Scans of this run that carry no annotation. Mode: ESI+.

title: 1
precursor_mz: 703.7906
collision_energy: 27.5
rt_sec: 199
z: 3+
mz: [309.2795, 310.2827, 177.1127, 283.2635, 221.1392]
h: [100, 19, 17, 8, 4]

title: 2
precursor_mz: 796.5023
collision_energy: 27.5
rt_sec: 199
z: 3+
mz: [309.2795, 177.1126, 310.2831, 283.1759, 239.1493, 371.2296, 243.1231, 327.2023, 287.1505]
h: [100, 19, 11, 7, 6, 5, 4, 4, 4]

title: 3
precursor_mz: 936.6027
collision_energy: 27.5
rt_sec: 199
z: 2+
mz: [309.2794, 133.0863, 177.1127, 310.2829]
h: [100, 51, 16, 4]

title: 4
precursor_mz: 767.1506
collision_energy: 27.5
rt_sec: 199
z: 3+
mz: [309.2793, 310.2828, 177.1127, 239.1489, 283.2650, 283.1770, 327.2024, 175.0966, 1144.2452]
h: [100, 12, 12, 6, 5, 5, 5, 5, 4]

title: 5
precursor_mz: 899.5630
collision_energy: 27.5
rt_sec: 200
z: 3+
mz: [309.2797, 310.2832, 375.2015, 327.2017, 283.1750, 195.1249]
h: [100, 18, 5, 5, 5, 4]

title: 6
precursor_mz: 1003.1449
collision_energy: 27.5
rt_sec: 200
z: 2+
mz: [309.2796, 310.2822, 177.1127]
h: [100, 15, 13]

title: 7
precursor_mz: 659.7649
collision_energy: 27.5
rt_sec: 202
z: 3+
mz: [309.2795, 310.2831, 283.2634, 177.1129, 309.3150, 283.1758]
h: [100, 22, 20, 16, 5, 4]

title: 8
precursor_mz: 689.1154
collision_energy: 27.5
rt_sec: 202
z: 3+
mz: [309.2796, 310.2830, 177.1127, 283.2644]
h: [100, 18, 15, 7]

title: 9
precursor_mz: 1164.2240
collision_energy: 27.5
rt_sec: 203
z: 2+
mz: [309.2796, 1136.7146, 216.3407]
h: [100, 33, 27]

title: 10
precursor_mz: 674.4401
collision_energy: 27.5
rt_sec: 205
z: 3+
mz: [309.2794, 310.2833, 177.1127, 283.2642, 239.1490]
h: [100, 17, 16, 5, 5]

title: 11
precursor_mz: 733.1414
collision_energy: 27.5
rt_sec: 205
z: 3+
mz: [309.2796, 310.2829, 177.1127]
h: [100, 18, 14]

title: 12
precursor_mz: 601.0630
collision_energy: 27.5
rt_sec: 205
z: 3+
mz: [283.2636, 309.2795, 133.0859, 1366.9735, 608.6435, 177.1128, 460.4039, 550.8904, 196.7984, 234.7764, 190.8966, 144.4918]
h: [100, 69, 43, 30, 24, 23, 22, 21, 19, 18, 16, 13]

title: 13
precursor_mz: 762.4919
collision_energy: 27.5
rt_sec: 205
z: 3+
mz: [309.2795, 310.2830, 177.1124, 371.2296]
h: [100, 21, 15, 5]

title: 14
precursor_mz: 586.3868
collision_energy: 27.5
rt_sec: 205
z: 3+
mz: [459.2520, 518.3263, 527.2578, 1033.1642, 309.2782, 1040.2288, 810.0739, 918.9643, 627.1102, 446.9019, 365.9814, 199.0459, 252.3784, 227.0972, 152.0883, 278.9075, 164.0851, 128.8373, 133.0856, 129.1109, 126.1081, 126.2357]
h: [100, 88, 73, 48, 43, 42, 40, 39, 36, 34, 34, 31, 31, 29, 29, 28, 23, 23, 22, 19, 19, 18]

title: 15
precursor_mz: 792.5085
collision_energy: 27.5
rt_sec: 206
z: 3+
mz: [309.2792, 283.2634, 284.2686, 310.2830, 177.1120, 283.1763, 457.0912, 1421.7616, 200.5469]
h: [100, 91, 37, 30, 28, 11, 9, 9, 6]

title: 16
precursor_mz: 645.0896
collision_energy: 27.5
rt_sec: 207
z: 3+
mz: [309.2795, 133.0863, 310.2827, 177.1127, 283.2635, 1441.1378, 134.0891, 239.1476]
h: [100, 45, 18, 18, 11, 5, 5, 4]

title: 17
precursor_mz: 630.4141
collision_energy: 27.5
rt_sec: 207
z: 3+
mz: [309.2801, 133.0863, 283.2641, 177.1122, 310.2818, 1655.8573, 516.8687, 804.6371, 270.4111, 278.0460, 214.8174, 131.0698]
h: [100, 43, 29, 22, 22, 10, 8, 8, 7, 7, 6, 6]

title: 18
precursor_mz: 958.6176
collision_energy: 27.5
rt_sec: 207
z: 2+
mz: [309.2795, 133.0863, 310.2829, 177.1126]
h: [100, 32, 19, 11]

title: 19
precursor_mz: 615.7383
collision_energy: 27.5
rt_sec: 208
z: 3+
mz: [309.2796, 133.0858, 283.2640, 177.1118, 858.4912, 1249.3348, 1224.8641, 376.3768, 310.2848, 244.0141, 187.4563, 158.3349]
h: [100, 48, 32, 20, 14, 14, 13, 12, 12, 9, 7, 7]

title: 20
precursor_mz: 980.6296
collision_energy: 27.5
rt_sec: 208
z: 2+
mz: [309.2795, 177.1126, 310.2836]
h: [100, 9, 4]

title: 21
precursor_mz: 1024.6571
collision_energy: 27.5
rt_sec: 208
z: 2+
mz: [309.2794, 310.2835, 177.1126]
h: [100, 13, 12]

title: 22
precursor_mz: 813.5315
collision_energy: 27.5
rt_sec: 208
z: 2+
mz: [283.2639, 133.0863, 309.2793, 177.1120]
h: [100, 29, 8, 6]

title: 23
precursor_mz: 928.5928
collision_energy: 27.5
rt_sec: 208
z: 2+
mz: [309.2794, 133.0863, 310.2836, 177.1122]
h: [100, 36, 19, 10]

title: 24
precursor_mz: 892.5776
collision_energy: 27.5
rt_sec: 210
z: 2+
mz: [309.2795, 133.0864, 177.1127]
h: [100, 29, 11]

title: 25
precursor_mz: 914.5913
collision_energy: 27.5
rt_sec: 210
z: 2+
mz: [309.2795, 133.0863, 310.2830, 177.1126]
h: [100, 31, 17, 11]

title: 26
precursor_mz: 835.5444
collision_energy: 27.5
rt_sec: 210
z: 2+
mz: [283.2639, 133.0864, 177.1127, 309.2800]
h: [100, 22, 8, 6]

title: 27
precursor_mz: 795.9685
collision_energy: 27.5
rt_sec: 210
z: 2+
mz: [133.0863, 309.2796, 177.1127, 155.0708, 283.1760, 111.0440, 137.0596, 131.0701, 175.0967, 113.0594, 327.2023, 310.2839, 287.1507, 243.1234, 239.1494, 419.2298, 375.2026, 199.0972, 195.1235, 507.2805]
h: [100, 84, 29, 10, 9, 7, 7, 7, 6, 6, 6, 5, 5, 5, 5, 5, 5, 5, 4, 4]

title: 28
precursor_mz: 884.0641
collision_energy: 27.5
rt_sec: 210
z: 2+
mz: [309.2795, 133.0863, 177.1125, 310.2836]
h: [100, 40, 11, 5]

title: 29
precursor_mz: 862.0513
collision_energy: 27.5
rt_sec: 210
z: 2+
mz: [309.2795, 133.0863, 177.1126, 310.2832, 155.0702]
h: [100, 50, 13, 5, 4]

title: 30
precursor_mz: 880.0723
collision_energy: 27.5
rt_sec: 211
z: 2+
mz: [283.2640, 133.0862, 284.2673, 177.1120, 309.2794]
h: [100, 28, 20, 9, 7]

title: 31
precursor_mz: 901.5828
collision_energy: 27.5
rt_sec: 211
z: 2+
mz: [283.2639, 133.0864, 309.2804, 1496.0441, 395.5828, 1276.2047, 177.1123, 1287.3306, 352.9508, 270.0342, 311.2957, 278.4449, 257.2117, 190.9261]
h: [100, 32, 10, 9, 8, 8, 7, 7, 6, 6, 6, 6, 5, 4]

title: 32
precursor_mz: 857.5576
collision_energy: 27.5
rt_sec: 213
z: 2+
mz: [283.2639, 133.0862, 284.2668, 177.1125, 309.2802]
h: [100, 24, 16, 7, 5]

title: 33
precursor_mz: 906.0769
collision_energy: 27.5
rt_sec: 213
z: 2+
mz: [309.2794, 133.0864, 177.1123, 310.2840]
h: [100, 34, 11, 6]

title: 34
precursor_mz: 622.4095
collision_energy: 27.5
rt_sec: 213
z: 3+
mz: [184.0739, 1560.1854, 1135.8368, 301.6371, 743.4484, 283.2616, 385.4068, 192.6397, 133.0865, 164.4065, 152.8015]
h: [100, 22, 22, 19, 18, 18, 18, 13, 12, 11, 11]

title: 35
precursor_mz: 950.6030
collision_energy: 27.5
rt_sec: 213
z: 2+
mz: [309.2793, 133.0864, 310.2839, 1233.2642, 952.4048, 637.7028, 402.3059, 295.8279, 283.1754, 300.8885, 177.1117, 219.1220]
h: [100, 31, 16, 9, 7, 6, 6, 6, 5, 5, 5, 5]

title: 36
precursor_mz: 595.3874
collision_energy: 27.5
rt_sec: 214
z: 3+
mz: [309.2797, 133.0863, 310.2836, 177.1128, 1263.8761, 1386.3241, 420.9825, 175.0965, 283.1781, 450.2919, 325.2851, 313.1647, 151.0965, 155.0709]
h: [100, 41, 24, 16, 8, 7, 7, 6, 6, 5, 5, 5, 5, 5]

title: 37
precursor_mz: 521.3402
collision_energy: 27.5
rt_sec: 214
mz: [184.0739, 104.1074, 185.0776, 105.1108, 521.3411, 91.9490, 86.0969]
h: [100, 71, 26, 17, 9, 6, 5]

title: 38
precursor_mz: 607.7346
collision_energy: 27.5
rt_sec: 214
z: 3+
mz: [1489.5159, 616.1795, 777.2961, 377.9220, 283.1298, 204.4527, 137.2915]
h: [100, 91, 82, 66, 63, 58, 45]

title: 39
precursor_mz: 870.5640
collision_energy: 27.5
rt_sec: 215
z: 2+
mz: [309.2795, 133.0863, 177.1126, 310.2843]
h: [100, 26, 8, 6]

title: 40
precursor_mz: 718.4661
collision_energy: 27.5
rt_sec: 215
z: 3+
mz: [309.2796, 310.2827, 177.1120, 1321.0172, 1097.7034, 1030.3698, 592.0770, 920.0469, 461.5655, 221.1391]
h: [100, 20, 14, 5, 5, 5, 4, 4, 4, 4]

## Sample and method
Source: Mus musculus
Acquired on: Thermo Q Exactive Orbitrap
Sample: medium: control diet; material: blood plasma; treatment: vehicle; chromatography: Reversed phase; Thermo Acclaim C30 (150 x 2.1mm,3um); diet: ctrl
Title: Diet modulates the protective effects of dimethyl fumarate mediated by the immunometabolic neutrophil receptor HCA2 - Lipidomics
